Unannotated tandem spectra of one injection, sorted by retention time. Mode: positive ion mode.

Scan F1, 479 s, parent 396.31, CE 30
mass/charge: 60.9445 105.0411 159.8321 164.1906 224.1072 278.9088 283.7412 332.2874 339.9461 363.1251
Abund: 475 517 485 576 559 520 999 563 566 634

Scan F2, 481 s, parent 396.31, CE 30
mass/charge: 70.0577 82.9066 99.0083 100.9269 116.9685 119.9802 165.9359 254.1249 283.7420 339.2513
Abund: 389 420 374 381 384 498 416 385 999 391

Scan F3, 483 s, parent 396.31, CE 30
mass/charge: 70.9360 73.8858 81.0898 147.8482 167.1083 245.0248 266.7777 282.7715 283.7416 319.9403
Abund: 381 266 308 271 271 287 292 291 999 263

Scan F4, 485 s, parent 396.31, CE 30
mass/charge: 60.0428 74.8947 96.9226 117.8392 154.8868 183.9738 244.7281 262.0149 283.7418 352.8560
Abund: 367 385 394 375 373 363 406 420 999 380

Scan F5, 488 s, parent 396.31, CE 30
mass/charge: 126.9368 128.0415 147.0763 176.9850 233.1580 240.1410 247.3052 265.0940 269.2260 283.7418
Abund: 336 327 326 328 346 335 365 364 403 999

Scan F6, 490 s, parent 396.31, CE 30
mass/charge: 78.9779 102.0878 142.9648 175.1460 199.9288 205.1425 241.7712 283.7420 315.7791 325.9897
Abund: 578 543 518 521 553 541 530 999 581 523

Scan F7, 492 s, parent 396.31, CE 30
mass/charge: 66.9652 87.0015 157.8155 198.8120 217.1669 218.9884 252.7682 261.7892 283.7422 291.9729
Abund: 458 451 535 450 498 499 489 503 999 521

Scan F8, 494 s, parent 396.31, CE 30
mass/charge: 50.0075 120.9144 149.0524 187.1304 223.7562 230.8802 241.7703 244.8464 283.7408 388.9751
Abund: 288 333 355 333 315 395 377 325 999 336

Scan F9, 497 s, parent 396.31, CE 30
mass/charge: 54.9851 64.0296 68.9496 86.8644 108.9115 123.0954 199.1368 202.7819 262.2722 283.7425
Abund: 310 300 315 307 316 326 311 332 314 999

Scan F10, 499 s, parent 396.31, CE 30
mass/charge: 52.9555 55.9664 67.0339 70.9358 172.8791 217.7456 271.7847 283.7415 300.8014 310.0666
Abund: 268 287 264 322 279 283 280 999 262 279

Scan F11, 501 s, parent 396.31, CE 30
mass/charge: 66.0965 75.0330 92.8927 94.9776 137.9890 183.1899 230.9049 262.2738 283.7413 329.9874
Abund: 359 361 360 381 383 362 390 383 999 407

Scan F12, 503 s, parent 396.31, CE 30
mass/charge: 62.0863 124.8708 144.9310 144.9883 176.0268 203.8643 283.7422 332.2434 349.7875 385.0971
Abund: 564 608 578 601 616 642 999 597 624 765

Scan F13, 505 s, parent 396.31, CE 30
mass/charge: 56.9040 109.9655 130.0191 163.8956 176.0325 268.8380 283.7427 286.2484 343.9999 372.9324
Abund: 326 325 418 365 334 377 999 371 356 403

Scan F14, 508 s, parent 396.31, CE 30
mass/charge: 70.9357 77.9347 94.9681 95.0581 108.8940 126.0954 126.8802 164.8064 279.1283 283.7419
Abund: 554 328 288 281 291 286 347 276 353 999

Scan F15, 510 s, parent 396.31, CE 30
mass/charge: 56.0716 73.9512 78.9494 97.8902 119.9887 136.9645 156.8743 164.0373 283.7420 365.1365
Abund: 303 309 325 340 325 336 392 308 999 347

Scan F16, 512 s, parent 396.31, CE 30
mass/charge: 58.0247 72.9217 74.9973 94.9399 190.0204 283.7414 290.1505 295.1770 315.7930 387.3217
Abund: 251 302 279 290 277 999 296 289 354 270

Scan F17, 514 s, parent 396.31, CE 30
mass/charge: 63.0860 78.9610 82.0875 161.1675 187.0272 254.3219 271.1784 283.7413 380.2593 382.2639
Abund: 340 369 394 350 359 340 371 999 358 371

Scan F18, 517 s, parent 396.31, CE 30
mass/charge: 61.0783 97.9831 180.8636 219.9815 238.1089 265.9049 283.7409 286.3268 310.9898 346.7227
Abund: 390 350 323 364 381 378 999 335 347 318

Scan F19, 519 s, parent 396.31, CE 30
mass/charge: 50.0790 68.8781 70.9357 103.9672 114.8624 147.8166 197.9360 241.7719 283.7418 352.8490
Abund: 269 272 349 261 270 282 264 274 999 283

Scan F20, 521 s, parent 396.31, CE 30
mass/charge: 64.9978 140.9751 175.9415 198.0930 232.7384 258.1761 260.7695 283.7415 286.8780 371.2846
Abund: 527 615 548 535 667 556 578 999 547 535

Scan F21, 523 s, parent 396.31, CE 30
mass/charge: 58.0126 67.0820 120.9780 129.1307 165.1589 243.7849 283.7426 294.8401 309.0490 393.4849
Abund: 388 400 409 493 411 402 999 418 399 414

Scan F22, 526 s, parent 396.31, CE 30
mass/charge: 80.0555 81.9355 87.9318 112.9207 132.8830 189.1558 283.7403 321.9967 358.4365 374.3244
Abund: 563 550 543 577 627 595 999 559 572 584

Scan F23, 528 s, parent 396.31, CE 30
mass/charge: 113.1182 128.8990 156.1433 194.0429 216.0784 245.0950 269.0254 283.7418 323.3596 387.9422
Abund: 360 400 365 406 365 350 408 999 357 377

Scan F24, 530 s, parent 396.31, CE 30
mass/charge: 63.9993 79.9801 85.9618 149.0524 163.0994 182.9167 188.2331 283.7404 289.8603 290.3642
Abund: 437 477 510 452 431 462 459 999 437 472

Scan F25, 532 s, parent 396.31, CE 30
mass/charge: 53.0798 53.9172 69.0742 74.9082 95.0140 96.0531 96.9713 135.8967 247.1126 283.7420
Abund: 285 285 281 303 287 275 364 278 287 999

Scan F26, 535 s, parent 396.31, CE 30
mass/charge: 79.9080 90.9040 107.0374 109.0223 113.8946 117.9833 214.0357 283.7414 284.2109 315.7879
Abund: 396 371 367 411 370 386 389 999 361 365

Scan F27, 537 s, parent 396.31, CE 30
mass/charge: 103.0341 121.9521 124.1174 132.0974 188.8437 218.2011 247.0237 273.8601 283.7418 317.9591
Abund: 532 547 510 491 501 505 489 572 999 508

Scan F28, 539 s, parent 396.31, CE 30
mass/charge: 70.9357 134.9898 140.1149 161.1152 166.1807 188.8659 245.0690 249.1213 268.2106 283.7419
Abund: 309 252 245 237 246 235 227 252 230 999

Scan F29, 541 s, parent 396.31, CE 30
mass/charge: 70.9358 81.9216 116.0133 166.9639 218.2118 224.9630 247.2120 254.8855 283.7417 362.9978
Abund: 319 286 319 297 284 296 306 302 999 294

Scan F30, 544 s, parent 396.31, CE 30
mass/charge: 91.1151 106.9175 124.0253 162.9579 220.7789 241.7797 269.7209 283.7419 326.8076 392.3179
Abund: 575 619 556 577 639 575 680 999 609 590

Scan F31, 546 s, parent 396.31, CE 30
mass/charge: 70.9358 71.8857 88.9617 117.9382 202.9586 203.9339 225.9834 283.7419 300.9153 327.8803
Abund: 351 357 305 326 312 373 320 999 333 336

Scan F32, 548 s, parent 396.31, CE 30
mass/charge: 59.9386 65.0517 74.0561 78.9489 241.7771 244.3101 247.1428 260.7714 274.0472 283.7407
Abund: 275 317 298 297 322 284 285 295 288 999

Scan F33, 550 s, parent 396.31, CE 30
mass/charge: 58.0793 61.0651 70.9755 82.9989 83.9389 150.0858 155.9069 171.9316 272.7932 283.7413
Abund: 366 357 408 411 409 358 384 384 351 999

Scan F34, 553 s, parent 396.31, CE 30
mass/charge: 51.0221 70.9361 79.0343 123.0454 154.8649 159.0832 175.9119 201.0061 283.7418 369.3399
Abund: 265 290 273 301 334 261 269 273 999 265

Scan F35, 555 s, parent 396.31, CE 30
mass/charge: 78.0520 128.0168 170.9404 197.0643 221.8810 283.7413 293.3063 301.8688 318.0138 363.2248
Abund: 450 390 453 371 383 999 374 443 388 421

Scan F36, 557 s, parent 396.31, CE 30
mass/charge: 50.9589 70.9357 113.9891 115.0858 137.0377 213.1205 214.9496 283.7412 288.7360 342.9717
Abund: 301 302 291 330 290 305 281 999 298 285

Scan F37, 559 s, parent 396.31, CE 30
mass/charge: 53.9120 89.9575 94.0513 125.0776 158.8027 225.0364 261.8803 283.7413 286.3487 356.7055
Abund: 363 360 379 381 370 355 381 999 362 379

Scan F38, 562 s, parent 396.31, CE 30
mass/charge: 72.0977 83.0756 85.0503 87.1040 124.1121 240.7670 259.0875 283.7413 366.2472 391.8796
Abund: 317 334 341 346 324 364 348 999 358 330

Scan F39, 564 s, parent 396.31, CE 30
mass/charge: 72.0764 105.0370 150.0376 202.0060 219.8724 240.0625 252.0253 254.9755 283.7418 292.2026
Abund: 593 623 634 614 632 722 613 586 999 652

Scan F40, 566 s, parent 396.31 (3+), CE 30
mass/charge: 70.9359 78.3158 189.3242 189.3333 189.3431 189.3587 189.3661 197.4307 199.3184 283.7415
Abund: 428 341 421 426 517 494 376 686 518 999

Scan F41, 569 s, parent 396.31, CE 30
mass/charge: 76.0742 85.0678 167.0695 231.1672 234.2177 283.7418 319.6550 334.4102 336.2104 386.0049
Abund: 529 531 584 529 554 999 553 510 513 513

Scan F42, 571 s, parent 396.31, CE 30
mass/charge: 56.8963 66.0351 67.0073 75.9140 96.0359 101.0449 140.9857 275.0794 283.7404 296.9475
Abund: 551 635 502 594 507 564 550 592 999 552

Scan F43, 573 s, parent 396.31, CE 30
mass/charge: 70.9358 71.0443 115.0157 117.8549 121.9871 157.0029 204.0516 283.7412 347.7233 349.2958
Abund: 379 299 347 307 332 328 304 999 370 349

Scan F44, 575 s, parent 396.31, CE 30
mass/charge: 55.9112 81.9771 85.0009 97.0844 147.1668 180.1655 244.1524 266.9828 283.7418 374.4543
Abund: 577 679 597 598 646 571 610 620 999 598

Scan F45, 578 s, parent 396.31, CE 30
mass/charge: 59.0891 60.9279 71.0894 112.9275 184.8114 228.9607 245.7728 263.2645 277.2600 283.7422
Abund: 488 475 565 474 534 519 548 488 545 999

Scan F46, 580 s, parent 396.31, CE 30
mass/charge: 88.0854 123.1074 125.0144 161.1605 173.1445 180.0930 191.0823 241.8254 283.7419 358.4174
Abund: 337 370 321 335 382 330 324 324 999 342

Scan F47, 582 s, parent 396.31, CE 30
mass/charge: 58.0556 88.9902 115.0772 124.0653 195.0326 267.1370 283.7411 284.8184 332.1217 387.1673
Abund: 317 320 345 349 336 379 999 362 320 360

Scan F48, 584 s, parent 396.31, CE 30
mass/charge: 57.0500 66.8844 82.9486 139.0089 141.1429 178.8594 252.9128 283.7422 316.0256 382.0816
Abund: 477 498 487 488 443 438 552 999 453 436

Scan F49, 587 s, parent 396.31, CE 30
mass/charge: 59.0014 62.0000 66.0425 70.9356 114.0595 142.0203 150.9922 172.8327 209.9252 283.7411
Abund: 371 395 366 422 357 387 515 397 429 999

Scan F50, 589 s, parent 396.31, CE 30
mass/charge: 58.0364 74.9147 78.9031 87.0811 102.0405 111.0023 121.0723 149.1690 210.7585 283.7404
Abund: 539 651 557 600 555 593 629 557 606 999

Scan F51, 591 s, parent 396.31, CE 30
mass/charge: 112.0181 148.0644 272.8115 283.7425 283.9402 324.9463 350.7177 350.9147 353.2338 363.7458
Abund: 518 461 482 999 458 545 455 507 456 483

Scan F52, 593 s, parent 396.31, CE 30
mass/charge: 73.0587 77.0060 104.1263 130.0356 147.9587 149.0370 204.8706 236.0391 283.7414 366.3685
Abund: 476 507 471 479 477 494 476 465 999 459

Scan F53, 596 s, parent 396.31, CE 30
mass/charge: 122.0510 168.2127 200.7973 216.7591 233.2726 238.1542 283.7425 366.9115 380.2340 381.9044
Abund: 363 360 415 355 468 342 999 350 362 320

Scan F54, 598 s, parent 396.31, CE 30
mass/charge: 82.9712 128.8704 131.1071 145.9008 226.9774 258.8571 260.7787 275.1866 283.7415 313.1756
Abund: 435 498 463 458 445 384 470 430 999 446

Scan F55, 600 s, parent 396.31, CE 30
mass/charge: 65.0397 71.0088 110.0347 191.1283 228.7492 262.1098 283.7410 359.7104 365.1991 376.2263
Abund: 353 339 366 374 449 353 999 389 341 344

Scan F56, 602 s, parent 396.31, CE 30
mass/charge: 56.9821 118.9705 125.9454 147.9175 180.9642 217.7834 276.9160 283.7415 339.1370 376.6952
Abund: 429 406 425 408 388 452 401 999 380 446

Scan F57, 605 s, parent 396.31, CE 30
mass/charge: 114.0125 125.9353 189.2428 244.0501 245.9788 257.7799 283.7419 284.1652 306.9247 315.8187
Abund: 314 352 364 366 316 340 999 303 397 380

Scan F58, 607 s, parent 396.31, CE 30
mass/charge: 60.9761 74.0975 153.0556 200.0814 204.9790 283.7415 288.1343 301.2335 318.3578 387.8163
Abund: 475 527 460 459 470 999 449 569 446 453

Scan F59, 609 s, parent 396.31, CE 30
mass/charge: 105.8898 159.8499 169.9857 172.0981 191.0537 213.1958 243.1957 283.7418 379.1939 385.3069
Abund: 875 577 664 643 606 591 572 999 603 604

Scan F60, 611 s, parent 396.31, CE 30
mass/charge: 52.9041 138.8531 156.0175 225.2813 259.0586 275.8479 283.7421 288.8560 372.7790 392.1341
Abund: 420 434 455 435 426 429 999 555 498 499

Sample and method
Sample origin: Homo sapiens
MS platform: Thermo LTQ XL
Material: lung tissue
Method: reversed phase C18 UPLC, LTQ XL
Run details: chromatography: Reversed phase; ACQUITY UPLC BEH C18 (50 x 2.1mm,1.7um)
Title: Tissue Lipidomic Profiling for Detection of Non-Small Cell Lung Cancer
Repository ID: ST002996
